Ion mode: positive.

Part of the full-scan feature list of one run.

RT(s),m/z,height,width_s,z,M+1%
1016,720.708,1.4e1,6,-,-
1016,436.353,1.3e1,4,-,-
1017,587.519,3.8e1,6,-,-
1017,699.603,2.3e1,5,-,-
1017,560.085,1.5e1,3,-,-
1017,581.577,3.7e1,4,-,-
1017,566.199,2.4e1,4,-,-
1017,706.697,2.0e1,5,-,-
1017,649.656,1.8e1,3,-,-
1018,662.636,4.4e1,9,-,-
1018,521.485,2.9e1,3,-,-
1018,508.474,2.5e1,5,-,-
1018,734.740,1.5e1,4,-,-
1018,537.516,3.1e1,4,-,-
1018,546.481,2.5e1,5,-,-
1018,541.556,2.3e1,5,-,-
1018,533.348,1.7e1,2,-,-
1018,102.090,1.6e1,5,-,-
1019,562.529,4.1e1,3,-,-
1019,586.525,3.4e1,6,-,-
1019,549.510,2.6e1,8,-,-
1019,487.348,2.3e1,4,-,-
1019,484.488,1.5e1,7,-,-
1020,577.530,4.2e1,7,-,-
1020,588.539,3.9e1,8,-,-
1020,406.330,3.6e1,2,-,-
1020,645.605,2.2e1,5,-,-
1020,709.496,1.7e1,5,-,-
1021,664.660,4.9e1,6,-,-
1021,663.452,3.8e1,5,-,-
1021,705.518,2.7e1,7,-,-
1021,393.290,2.5e1,7,-,-
1021,102.086,2.1e1,11,-,-
1021,111.019,1.4e1,15,-,-
1021,695.478,1.3e1,5,-,-
1021,638.649,4.7e1,6,-,-
1021,630.577,4.4e1,4,-,-
1021,520.473,4.0e1,11,-,-
1021,666.665,3.9e1,5,-,-
1021,635.614,3.8e1,7,-,-
